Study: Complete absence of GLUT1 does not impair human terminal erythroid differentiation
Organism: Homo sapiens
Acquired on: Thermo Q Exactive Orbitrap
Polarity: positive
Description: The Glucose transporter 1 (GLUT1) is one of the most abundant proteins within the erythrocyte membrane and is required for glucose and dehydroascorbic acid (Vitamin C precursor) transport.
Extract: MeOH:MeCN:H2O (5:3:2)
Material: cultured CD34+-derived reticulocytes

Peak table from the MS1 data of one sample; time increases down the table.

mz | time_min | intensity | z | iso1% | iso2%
108.9142 | 4.21 | 1.9e4 | - | - | -
399.3467 | 4.21 | 1.6e4 | - | - | -
176.0133 | 4.21 | 1.7e4 | - | - | -
595.1358 | 4.21 | 1.6e4 | - | - | -
116.9519 | 4.21 | 1.5e4 | - | - | -
91.0281 | 4.22 | 1.8e4 | - | - | -
210.9326 | 4.22 | 1.6e4 | - | - | -
87.5063 | 4.22 | 9.9e4 | - | - | -
280.9607 | 4.22 | 2.5e4 | - | - | -
232.9799 | 4.23 | 2.3e4 | - | - | -
156.9659 | 4.24 | 1.4e5 | - | - | -
71.9302 | 4.24 | 1.6e4 | - | - | -
72.0690 | 4.24 | 2.0e4 | - | - | -
170.9730 | 4.24 | 1.6e4 | - | - | -
138.0549 | 4.25 | 1.7e4 | - | - | -
88.5042 | 4.26 | 1.7e4 | - | - | -
177.9562 | 4.26 | 1.4e4 | - | - | -
88.0049 | 4.26 | 2.4e5 | - | - | -
126.0550 | 4.26 | 1.8e4 | - | - | -
226.0522 | 4.26 | 1.5e4 | - | - | -
85.0403 | 4.27 | 2.0e4 | - | - | -
85.0074 | 4.27 | 1.4e4 | - | - | -
192.9794 | 4.28 | 1.5e4 | - | - | -
224.9882 | 4.28 | 1.7e4 | - | - | -
97.0766 | 4.28 | 1.5e4 | - | - | -
88.9327 | 4.29 | 2.0e4 | - | - | -
295.8962 | 4.29 | 1.4e4 | - | - | -
194.1175 | 4.29 | 1.3e4 | - | - | -
83.0394 | 4.29 | 1.3e4 | - | - | -
462.1459 | 4.30 | 2.6e4 | - | - | -
188.9784 | 4.30 | 1.5e4 | - | - | -
223.1156 | 4.30 | 1.4e4 | - | - | -
78.9997 | 4.30 | 1.1e5 | - | - | -
526.9532 | 4.30 | 1.7e4 | - | - | -
70.5151 | 4.30 | 1.3e4 | - | - | -
100.9572 | 4.30 | 1.3e4 | - | - | -
78.5011 | 4.31 | 5.8e4 | - | - | -
126.1028 | 4.31 | 2.3e4 | - | - | -
87.5064 | 4.32 | 7.4e4 | - | - | -
146.1650 | 4.32 | 1.3e4 | - | - | -
132.1020 | 4.32 | 1.1e4 | - | - | -
97.0766 | 4.32 | 1.1e4 | - | - | -
667.1758 | 4.33 | 1.4e4 | - | - | -
301.4737 | 4.34 | 1.4e4 | - | - | -
201.0081 | 4.34 | 1.3e4 | - | - | -
140.9854 | 4.34 | 1.3e4 | - | - | -
92.0069 | 4.34 | 1.3e4 | - | - | -
206.0667 | 4.35 | 1.3e4 | - | - | -
130.9331 | 4.35 | 1.3e4 | - | - | -
207.9851 | 4.35 | 1.2e4 | - | - | -
227.2004 | 4.36 | 1.4e4 | - | - | -
173.9846 | 4.36 | 1.1e4 | - | - | -
110.0605 | 4.36 | 1.0e4 | - | - | -
331.9153 | 4.37 | 1.2e4 | - | - | -
191.9345 | 4.37 | 1.1e4 | - | - | -
269.2835 | 4.37 | 1.0e4 | - | - | -
429.0882 | 4.38 | 1.1e4 | - | - | -
204.9667 | 4.38 | 1.0e4 | - | - | -
177.9558 | 4.38 | 9.8e3 | - | - | -
97.0100 | 4.39 | 2.0e4 | - | - | -
149.9528 | 4.39 | 2.2e4 | - | - | -
156.9746 | 4.39 | 1.0e4 | - | - | -
109.0764 | 4.40 | 1.3e4 | - | - | -
83.0395 | 4.40 | 1.3e4 | - | - | -
78.9997 | 4.42 | 6.1e4 | - | - | -
151.9496 | 4.42 | 1.3e4 | - | - | -
140.9663 | 4.42 | 1.1e4 | - | - | -
131.9696 | 4.43 | 1.2e4 | - | - | -
280.9604 | 4.43 | 1.1e4 | - | - | -
70.5151 | 4.45 | 1.2e4 | - | - | -
116.9520 | 4.45 | 1.1e4 | - | - | -
198.0007 | 4.45 | 9.8e3 | - | - | -
71.5303 | 4.46 | 1.1e4 | - | - | -
111.0098 | 4.47 | 9.4e3 | - | - | -
97.0766 | 4.49 | 1.2e4 | - | - | -
221.1535 | 4.50 | 1.1e4 | - | - | -
166.9430 | 4.50 | 9.7e3 | - | - | -
112.0066 | 4.51 | 9.4e3 | - | - | -
405.0090 | 4.51 | 9.0e3 | - | - | -
147.0762 | 4.53 | 1.0e4 | - | - | -
91.0575 | 4.54 | 9.5e3 | - | - | -
127.9795 | 4.54 | 9.4e3 | - | - | -
211.1326 | 4.55 | 9.0e3 | - | - | -
213.1847 | 4.56 | 1.0e4 | - | - | -
289.2009 | 4.57 | 9.9e3 | - | - | -
269.2107 | 4.57 | 8.6e3 | - | - | -
156.9746 | 4.58 | 8.7e3 | - | - | -
119.0857 | 4.59 | 8.4e3 | - | - | -
91.0575 | 4.60 | 9.1e3 | - | - | -
179.1068 | 4.60 | 8.9e3 | - | - | -
106.0503 | 4.60 | 8.6e3 | - | - | -
140.9661 | 4.60 | 7.4e3 | - | - | -
97.0100 | 4.60 | 1.5e4 | - | - | -
184.1444 | 4.60 | 9.9e3 | - | - | -
217.0658 | 4.62 | 9.2e3 | - | - | -
70.0741 | 4.63 | 8.7e3 | - | - | -
79.5203 | 4.64 | 1.1e4 | - | - | -
132.9313 | 4.64 | 1.1e4 | - | - | -
97.0290 | 4.64 | 9.2e3 | - | - | -
183.1378 | 4.64 | 9.1e3 | - | - | -
521.1353 | 4.64 | 8.8e3 | - | - | -
151.0417 | 4.64 | 8.2e3 | - | - | -
259.1115 | 4.64 | 8.1e3 | - | - | -
141.9354 | 4.65 | 1.0e4 | - | - | -
313.2732 | 4.65 | 9.3e3 | - | - | -
110.1049 | 4.65 | 8.4e3 | - | - | -
243.0263 | 4.65 | 7.6e3 | - | - | -
88.1128 | 4.65 | 1.1e4 | - | - | -
91.0508 | 4.65 | 9.0e3 | - | - | -
135.0806 | 4.65 | 8.9e3 | - | - | -
177.9558 | 4.66 | 1.0e4 | - | - | -
221.0842 | 4.66 | 7.7e3 | - | - | -
103.0394 | 4.67 | 1.1e4 | - | - | -
743.1935 | 4.67 | 1.0e4 | - | - | -
84.0896 | 4.67 | 9.7e3 | - | - | -
115.0390 | 4.68 | 1.0e4 | - | - | -
464.1297 | 4.70 | 9.0e3 | - | - | -
307.0829 | 4.71 | 1.4e4 | - | - | -
111.0099 | 4.71 | 9.7e3 | - | - | -
101.0121 | 4.71 | 9.3e3 | - | - | -
210.9326 | 4.71 | 8.5e3 | - | - | -
119.0857 | 4.72 | 1.0e4 | - | - | -
113.0350 | 4.72 | 9.9e3 | - | - | -
152.0705 | 4.72 | 9.4e3 | - | - | -
193.1223 | 4.72 | 8.8e3 | - | - | -
130.0170 | 4.72 | 8.4e3 | - | - | -
155.0702 | 4.72 | 8.7e3 | - | - | -
213.1595 | 4.75 | 9.5e3 | - | - | -
79.0550 | 4.75 | 9.5e3 | - | - | -
182.1175 | 4.75 | 9.1e3 | - | - | -
450.0182 | 4.75 | 8.0e3 | - | - | -
230.8899 | 4.76 | 1.1e4 | - | - | -
78.5012 | 4.76 | 1.0e4 | - | - | -
198.0007 | 4.76 | 1.0e4 | - | - | -
70.5151 | 4.76 | 8.6e3 | - | - | -
170.9610 | 4.76 | 8.6e3 | - | - | -
141.0658 | 4.76 | 7.9e3 | - | - | -
115.9644 | 4.77 | 1.3e5 | - | - | -
117.0912 | 4.77 | 1.0e4 | - | - | -
611.1847 | 4.77 | 9.5e3 | - | - | -
229.1797 | 4.77 | 9.3e3 | - | - | -
146.0811 | 4.77 | 9.3e3 | - | - | -
254.0836 | 4.77 | 8.0e3 | - | - | -
253.2160 | 4.77 | 7.2e3 | - | - | -
119.0818 | 4.77 | 7.2e3 | - | - | -
97.0100 | 4.78 | 1.6e4 | - | - | -
80.9485 | 4.78 | 1.2e4 | - | - | -
429.0883 | 4.78 | 1.1e4 | - | - | -
759.2217 | 4.78 | 9.2e3 | - | - | -
91.0576 | 4.79 | 9.9e3 | - | - | -
684.2022 | 4.80 | 8.2e3 | - | - | -
129.1388 | 4.81 | 8.3e3 | - | - | -
187.9601 | 4.81 | 8.0e3 | - | - | -
131.9676 | 4.81 | 7.8e3 | - | - | -
464.1302 | 4.82 | 8.8e3 | - | - | -
156.9907 | 4.82 | 8.6e3 | - | - | -
141.0658 | 4.82 | 8.5e3 | - | - | -
116.9623 | 4.83 | 9.8e3 | - | - | -
229.2162 | 4.83 | 7.8e3 | - | - | -
84.0896 | 4.83 | 7.3e3 | - | - | -
289.2010 | 4.84 | 1.0e4 | - | - | -
269.2109 | 4.84 | 8.9e3 | - | - | -
129.0524 | 4.84 | 8.7e3 | - | - | -
135.0807 | 4.85 | 8.4e3 | - | - | -
303.8836 | 4.85 | 8.1e3 | - | - | -
90.0091 | 4.86 | 2.6e4 | - | - | -
173.1172 | 4.86 | 7.7e3 | - | - | -
183.1379 | 4.87 | 8.9e3 | - | - | -
164.9204 | 4.87 | 7.6e3 | - | - | -
151.9496 | 4.88 | 1.1e4 | - | - | -
152.0706 | 4.88 | 8.0e3 | - | - | -
341.0031 | 4.89 | 7.4e3 | - | - | -
82.0659 | 4.92 | 8.3e3 | - | - | -
121.0287 | 4.94 | 9.6e3 | - | - | -
117.0913 | 4.96 | 9.0e3 | - | - | -
